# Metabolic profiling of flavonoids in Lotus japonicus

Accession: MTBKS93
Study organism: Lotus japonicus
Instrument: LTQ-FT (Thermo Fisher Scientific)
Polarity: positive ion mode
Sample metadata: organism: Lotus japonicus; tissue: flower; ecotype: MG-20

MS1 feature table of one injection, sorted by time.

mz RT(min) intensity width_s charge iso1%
795.1956 27.65 2.8e5 22 1 35
773.2130 27.67 3.5e6 22 1 35
386.6070 27.67 3.6e5 10 2 30
386.6031 27.67 1.6e5 11 2 68
795.1743 27.67 1.5e5 3 - -
1123.6345 27.71 2.7e5 3 - -
1125.6527 27.75 1.2e5 5 - -
264.1440 27.91 1.3e5 12 - -
271.1856 27.92 1.3e5 5 - -
286.1267 27.99 1.2e5 3 - -
1123.6440 28.00 3.0e5 4 - -
1123.6329 28.07 4.2e5 3 - -
1123.6588 28.10 5.1e5 5 - -
866.3331 28.15 1.5e5 8 1 37
609.2691 28.16 1.8e5 2 - -
1123.6287 28.19 3.9e5 2 - -
609.2712 28.22 1.9e5 3 - -
260.1116 28.38 2.3e5 3 - -
235.1828 28.38 1.8e5 3 - -
609.2726 28.39 1.9e5 3 - -
260.1126 28.41 2.8e5 3 - -
1123.6457 28.44 4.2e5 4 - -
1123.6354 28.49 3.2e5 3 - -
1124.6216 28.49 2.1e5 3 - -
611.1604 28.49 2.9e5 8 1 32
845.2340 28.54 2.5e5 8 1 40
1123.6452 28.69 3.2e5 3 - -
779.2001 28.71 4.6e5 18 1 36
795.1741 28.71 1.3e5 19 1 39
758.2046 28.74 1.7e5 4 - -
779.1786 28.77 2.7e5 6 - -
609.2710 28.77 1.7e5 3 - -
1123.6378 28.83 4.3e5 4 - -
1123.6184 28.94 2.9e5 5 - -
757.2181 28.96 7.2e6 12 1 33
378.6096 28.96 7.6e5 12 2 27
595.1659 28.96 2.8e5 9 1 29
758.2047 28.96 2.6e5 13 - -
433.1131 28.96 2.6e5 11 1 38
252.4083 28.96 2.0e5 9 3 28
252.4066 28.96 1.9e5 7 3 30
252.4055 28.98 1.4e5 12 3 28
378.6060 28.99 3.2e5 12 1 14
776.1919 29.04 1.3e5 25 2 80
609.2689 29.05 1.3e5 3 - -
779.1755 29.11 1.8e5 8 - -
1123.6437 29.17 4.8e5 4 - -
908.2425 29.23 2.3e5 9 1 43
886.2605 29.23 1.6e5 8 1 45
743.2026 29.26 1.3e5 8 1 32
1123.6313 29.36 3.3e5 3 - -
1124.7320 29.36 1.9e5 3 - -
609.2683 29.36 1.5e5 3 - -
540.6649 29.41 2.0e5 3 - -
370.1103 29.42 8.7e5 7 - -
810.4143 29.43 1.3e5 440 - -
714.2239 29.44 2.1e5 9 2 60
386.0847 29.44 1.4e5 7 1 13
348.1287 29.44 1.2e5 7 1 16
717.2324 29.46 3.4e5 9 1 32
365.1553 29.48 7.5e5 13 - -
749.1699 29.48 1.6e5 12 1 30
757.1638 29.48 1.2e5 13 1 29
378.0352 29.49 1.6e5 8 1 35
370.1215 29.50 8.9e5 3 - -
609.2712 29.52 1.8e5 6 - -
1123.6377 29.53 3.3e5 3 - -
260.1116 29.53 2.3e5 3 - -
886.2607 29.54 4.5e5 9 1 43
908.2423 29.55 2.4e5 10 1 45
908.1962 29.56 2.0e5 3 - -
1123.6292 29.58 4.6e5 3 - -
271.1914 29.66 1.9e5 2 - -
829.2393 29.69 1.5e5 8 1 41
378.0350 29.74 1.6e5 4 - -
1289.1513 29.75 1.4e5 3 - -
260.1145 29.78 1.7e5 3 - -
1289.4818 29.85 1.3e5 21 - -
235.1807 29.86 1.7e5 3 - -
460.2176 29.87 2.1e5 10 1 24
1289.2682 29.87 2.8e5 4 - -
1123.6338 29.91 4.9e5 4 - -
465.1727 29.91 2.8e5 9 - -
829.2393 29.91 4.5e5 9 1 39
378.0266 29.92 1.6e5 6 - -
235.1791 29.92 1.4e5 3 - -
851.2218 29.93 1.4e5 8 1 39
1289.3393 29.96 1.5e5 22 - -
1123.6329 29.97 4.0e5 4 - -
1289.1946 29.97 1.9e5 18 - -
1123.6145 29.98 3.2e5 3 - -
1289.6254 30.02 1.2e5 20 - -
1123.6424 30.05 6.1e5 4 - -
609.2718 30.05 2.0e5 3 - -
1123.6452 30.14 5.4e5 3 - -
260.1113 30.27 1.8e5 3 - -
271.1888 30.33 1.7e5 3 - -
260.1108 30.34 2.1e5 3 - -
843.2548 30.35 1.5e5 8 1 42
1123.6032 30.50 4.8e5 8 - -
271.1903 30.50 1.6e5 3 - -
1123.6424 30.63 3.4e5 3 - -
983.1697 30.65 3.4e5 20 1 42
503.0669 30.66 2.1e5 4 - -
240.5487 30.71 5.2e5 7 1 1
481.0974 30.74 4.4e6 14 1 21
961.1876 30.74 1.7e5 17 1 52
378.0284 30.75 2.1e5 4 - -
1123.6380 30.75 1.8e5 4 - -
503.0798 30.75 1.4e5 24 - -
1123.6314 30.83 3.3e5 3 - -
727.2078 30.93 3.2e5 8 1 40
843.2547 30.97 1.3e5 8 1 45
1123.6135 30.98 4.3e5 4 - -
1123.6412 31.08 2.9e5 3 - -
983.1697 31.11 2.9e5 18 1 50
481.0974 31.17 4.3e6 12 1 20
240.5487 31.17 5.2e5 7 - -
1123.6444 31.18 3.2e5 3 - -
611.1605 31.35 5.9e5 9 1 28
843.2549 31.38 1.6e5 9 1 44
1123.6420 31.39 3.9e5 5 - -
260.1127 31.54 2.2e5 3 - -
480.1685 31.55 1.8e5 9 1 28
1123.6434 31.56 5.3e5 2 - -
727.2077 31.63 2.2e5 8 1 36
609.2693 31.65 1.4e5 3 - -
633.1422 31.72 1.4e5 14 1 27
611.1604 31.74 2.0e6 11 1 29
1243.2955 31.74 2.2e5 9 1 56
305.5805 31.74 1.8e5 11 2 26
1123.6466 31.75 5.5e5 5 - -
609.2664 31.75 1.6e5 3 - -
260.1140 31.76 2.9e5 3 - -
633.1266 31.78 1.2e5 3 - -
609.2681 31.82 1.9e5 3 - -
1123.6440 31.84 4.3e5 4 - -
260.1143 31.84 2.1e5 3 - -
271.1878 31.98 1.8e5 3 - -
1123.7249 32.11 4.1e5 4 - -
480.1684 32.22 1.4e5 14 1 27
1123.6447 32.51 5.2e5 3 - -
1124.7420 32.53 3.2e5 5 - -
271.1888 32.54 2.7e5 3 - -
465.1026 32.55 1.2e6 10 1 25
376.0386 32.56 1.6e5 6 - -
951.1799 32.57 2.3e5 10 1 51
630.2438 32.58 1.4e5 9 - -
1123.6449 32.62 4.5e5 3 - -
609.2690 32.73 1.4e5 4 - -
1123.6434 32.75 3.9e5 3 - -
451.0870 32.77 2.8e5 10 1 23
1123.6344 32.79 3.9e5 3 - -
1275.2856 32.81 1.2e5 11 1 56
649.1372 32.83 2.1e5 13 1 31
1123.6152 32.86 4.5e5 4 - -
627.1553 32.86 1.8e6 13 1 29
313.5780 32.86 1.6e5 13 2 26
609.2658 32.89 1.3e5 3 - -
260.1108 32.90 1.5e5 3 - -
378.0348 32.93 1.3e5 41 - -
581.1501 32.97 4.0e5 10 1 26
680.2483 32.99 1.8e5 9 1 27
260.1136 33.01 1.5e5 3 - -
595.1655 33.02 2.8e6 9 1 29
297.5830 33.02 2.6e5 7 1 3
1211.3060 33.02 2.5e5 11 1 61
297.5814 33.02 1.3e5 11 1 6
1123.6335 33.07 4.9e5 3 - -
617.1476 33.14 1.7e5 15 - -
1123.6340 33.28 5.8e5 4 - -
1124.7409 33.37 3.4e5 3 - -
1123.6481 33.40 5.6e5 4 - -
271.1879 33.40 2.7e5 3 - -
252.0872 33.40 1.9e5 3 - -
1123.6436 33.50 3.7e5 3 - -
951.1799 33.56 1.9e5 9 1 47
465.1026 33.58 9.2e5 11 1 24
1123.6461 33.59 3.6e5 3 - -
235.1765 33.60 1.7e5 3 - -
1123.6415 33.67 5.0e5 4 - -
609.2607 33.67 1.3e5 3 - -
1123.6398 33.71 3.1e5 3 - -
271.1897 33.71 1.9e5 3 - -
260.1145 33.71 1.4e5 3 - -
1211.3060 33.77 3.2e5 15 - -
617.1259 33.78 1.3e5 5 - -
609.2664 33.78 1.2e5 6 - -
595.1654 33.80 5.5e6 12 1 28
297.5830 33.80 5.7e5 12 2 22
297.5806 33.80 2.5e5 11 2 51
596.1574 33.80 1.7e5 13 - -
641.1712 33.84 4.6e5 11 1 30
271.1865 33.87 2.1e5 3 - -
1212.3093 33.87 1.8e5 16 - -
235.1809 33.90 1.7e5 3 - -
617.1473 33.91 1.3e5 21 1 28
1123.6387 33.91 4.7e5 3 - -
260.1107 33.93 2.1e5 3 - -
617.1328 33.95 1.4e5 4 - -
609.2713 34.06 1.8e5 6 - -
1123.6366 34.10 3.9e5 3 - -
1123.6296 34.16 4.2e5 3 - -
625.1762 34.17 2.2e5 9 1 35
449.1078 34.22 1.2e5 10 - -
595.1655 34.23 2.4e6 12 1 29
297.5830 34.23 2.3e5 10 2 24
1189.3236 34.25 1.8e5 9 1 62
741.2235 34.25 1.4e5 8 - -
1211.3059 34.25 1.3e5 12 1 66
609.2718 34.26 1.6e5 4 - -
1123.6454 34.27 5.4e5 2 - -
1123.6402 34.34 5.8e5 3 - -
378.0355 34.34 2.5e5 3 - -
1101.4621 34.37 1.2e5 4 - -
609.2675 34.38 1.5e5 3 - -
271.1895 34.41 2.3e5 3 - -
1123.6447 34.43 5.0e5 4 - -
481.0975 34.48 1.5e5 10 1 24
609.2702 34.49 1.8e5 4 - -
1123.6380 34.52 3.9e5 3 - -
609.2657 34.54 1.2e5 3 - -
1123.6368 34.60 4.0e5 3 - -
565.1550 34.61 8.5e5 9 1 28
224.1835 34.65 1.2e5 3 - -
609.2701 34.74 1.4e5 3 - -
1123.6456 34.76 4.8e5 3 - -
611.1605 34.78 9.4e5 18 1 29
1123.6447 34.82 4.8e5 3 - -
633.1273 34.82 1.7e5 3 - -
1123.6343 34.87 3.0e5 3 - -
633.1424 34.94 1.8e5 20 1 31
741.2233 35.05 4.4e5 9 1 36
1123.6406 35.09 3.5e5 3 - -
609.2656 35.12 1.5e5 3 - -
1123.6479 35.13 4.3e5 7 - -
378.0356 35.18 1.5e5 8 - -
350.1444 35.28 1.3e5 11 1 16
1123.6368 35.32 4.8e5 7 - -
810.4144 35.34 1.3e5 161 - -
610.2840 35.37 1.2e5 84 - -
1123.6427 35.42 7.0e5 5 - -
1125.6532 35.42 2.0e5 6 - -
599.1969 35.44 3.7e5 9 1 30
503.1911 35.52 2.4e5 10 1 27
538.2281 35.52 1.3e5 10 1 28
681.1659 35.53 1.5e5 9 1 34
1123.6399 35.60 3.7e5 7 - -
260.1137 35.70 1.4e5 3 - -
374.1423 35.71 2.4e5 2 - -
1123.6391 35.87 4.8e5 2 - -
827.2600 35.88 3.9e5 11 1 40
1124.7357 35.96 3.5e5 3 - -
810.9160 35.99 1.9e5 124 - -
1123.6395 36.04 4.5e5 3 - -
857.2705 36.20 2.7e5 21 1 42
517.0953 36.48 1.7e5 10 1 18
247.5561 36.49 1.2e5 6 - -
260.1132 36.49 1.5e5 3 - -
1011.2011 36.50 2.9e5 6 1 52
495.1132 36.52 1.8e6 10 1 23
247.5567 36.52 1.7e5 7 2 17
1123.6387 36.53 4.5e5 3 - -
495.1054 36.53 2.3e5 9 - -
235.1785 36.62 1.8e5 3 - -
433.1129 36.62 2.2e5 14 1 29
289.5855 36.64 6.5e5 12 2 21
289.5833 36.64 2.9e5 12 2 48
579.1705 36.66 6.0e6 14 1 27
725.2287 36.66 3.3e5 12 1 37
1123.6291 36.66 2.8e5 3 - -
1179.3165 36.69 1.6e5 12 1 53
378.0359 36.70 2.1e5 3 - -
249.1993 36.70 1.9e5 5 - -
609.2729 36.73 1.3e5 3 - -
333.0620 36.79 1.4e5 3 - -
260.1131 36.80 1.6e5 3 - -
1123.6358 36.82 5.5e5 4 - -
609.2677 36.82 1.6e5 3 - -
495.1132 36.84 1.8e6 12 1 23
1011.2011 36.84 3.0e5 9 1 48
247.5567 36.84 1.7e5 10 2 18
1123.6370 36.90 3.8e5 3 - -
1123.6371 36.96 4.5e5 3 - -
378.0348 36.96 1.8e5 3 - -
609.2668 37.08 1.6e5 3 - -
449.1770 37.08 1.5e5 8 - -
1123.6417 37.12 3.4e5 4 - -
1123.6469 37.21 4.6e5 4 - -
756.2706 37.33 1.9e5 7 1 35
609.2698 37.35 1.9e5 3 - -
721.2337 37.36 2.7e5 9 1 36
1123.6429 37.37 4.7e5 3 - -
271.1894 37.37 2.6e5 3 - -
951.1799 37.42 3.5e5 35 1 47
609.2702 37.43 1.6e5 5 - -
232.5509 37.45 3.7e5 7 2 20
465.1025 37.50 4.3e6 29 1 21
1123.6417 37.61 4.2e5 3 - -
609.2697 37.63 1.2e5 3 1 3
303.0519 37.64 2.8e5 2 - -
232.5513 37.70 4.3e5 9 1 1
1123.6319 37.77 4.0e5 4 - -
249.2045 37.78 2.9e5 6 - -
841.2758 37.80 5.2e5 17 1 45
1123.6416 37.84 3.3e5 3 - -
1123.6329 37.92 3.6e5 3 - -
487.0845 37.92 1.8e5 37 - -
609.2662 37.94 1.4e5 4 - -
1125.6462 38.02 1.2e5 9 - -
1123.6428 38.03 5.7e5 2 - -
1123.6437 38.09 4.8e5 4 - -
1123.6415 38.19 6.9e5 4 - -
609.2676 38.19 1.8e5 4 - -
1124.7308 38.33 2.5e5 3 - -
271.1873 38.38 2.1e5 3 - -
810.3934 38.44 1.3e5 3 - -
1123.6397 38.47 4.6e5 4 - -
1124.7365 38.47 3.3e5 4 - -
501.1003 38.53 1.3e5 14 - -
1123.6381 38.59 3.7e5 5 - -
479.1182 38.60 1.1e6 11 1 26
979.2111 38.62 3.8e5 10 1 51
1123.6444 38.67 3.8e5 3 - -
667.2973 38.71 5.7e5 9 1 40
1123.6416 38.74 4.0e5 4 - -
1123.6385 38.78 5.0e5 3 - -
624.2286 38.82 4.3e5 11 1 33
629.1839 38.82 2.0e5 11 1 33
589.1915 38.83 5.6e5 11 1 32
609.2698 38.87 1.8e5 3 - -
629.1710 38.92 1.2e5 3 - -
1101.6950 38.93 2.1e5 937 - -
853.2759 38.94 2.2e5 9 1 46
378.0351 38.97 2.2e5 7 - -
1124.7476 39.02 2.8e5 3 - -
1123.6415 39.03 4.7e5 4 - -
271.1880 39.03 2.8e5 3 - -
271.1876 39.09 1.7e5 3 - -
465.1026 39.11 1.1e6 12 1 22
1123.6416 39.12 4.8e5 3 - -
951.1797 39.13 2.1e5 11 1 47
667.2973 39.19 2.7e5 10 1 37
1123.6371 39.23 6.1e5 3 - -
609.2652 39.23 1.8e5 3 - -
1123.6354 39.31 4.0e5 3 - -
1124.7511 39.41 2.6e5 6 - -
1125.6368 39.42 1.6e5 5 - -
479.1182 39.44 8.2e5 11 1 23
979.2111 39.44 2.0e5 8 1 50
224.1867 39.45 1.2e5 3 - -
376.0370 39.47 1.4e5 6 - -
378.0350 39.47 1.4e5 25 - -
501.1002 39.47 1.3e5 10 - -
1123.6420 39.50 5.4e5 3 - -
1123.6333 39.59 3.8e5 2 - -
450.1111 39.60 2.7e5 12 1 7
449.1077 39.63 1.2e6 11 - -
919.1901 39.63 3.8e5 12 1 52
1123.6382 39.70 3.5e5 3 - -
1123.6417 39.75 3.6e5 3 - -
235.1782 39.75 1.5e5 3 - -
235.1825 39.80 1.4e5 4 - -
609.2580 39.84 2.1e5 5 - -
1123.6467 39.92 5.4e5 3 - -
609.2634 39.94 1.5e5 3 - -
644.3123 39.96 1.3e5 10 1 26
436.0954 39.99 3.7e5 15 - -
217.5461 39.99 1.6e5 14 2 16
891.1585 40.02 3.7e5 17 - -
435.0921 40.07 1.8e6 16 - -
892.1620 40.07 1.7e5 16 - -
1123.6378 40.21 6.5e5 3 - -
457.0747 40.23 1.4e5 15 - -
1100.3349 40.28 1.2e5 11 - -
1124.7413 40.31 4.4e5 4 - -
1101.3389 40.31 1.4e5 7 - -
235.1800 40.37 2.1e5 3 - -
449.1077 40.42 1.1e6 12 1 23
919.1900 40.45 2.7e5 12 1 46
609.2691 40.48 1.6e5 3 - -
1123.6355 40.49 5.7e5 6 - -
235.1825 40.51 1.5e5 3 - -
609.2670 40.57 1.9e5 4 - -
235.1798 40.62 2.0e5 3 - -
609.2655 40.65 2.1e5 3 - -
249.2070 40.67 2.5e5 3 - -
378.0343 40.67 1.6e5 12 - -
1123.6331 40.70 6.3e5 3 - -
1124.7315 40.81 3.4e5 3 - -
249.2041 40.89 2.6e5 3 - -
224.5537 40.89 1.8e5 5 - -
1123.6406 40.90 4.8e5 4 - -
1123.6352 40.98 3.2e5 3 - -
449.1077 40.98 3.0e6 14 1 21
919.1901 40.98 2.2e5 18 1 47
1123.6410 41.07 5.7e5 3 - -
609.2684 41.26 1.6e5 5 - -
1123.6354 41.27 8.0e5 5 - -
1123.6432 41.37 4.5e5 3 - -
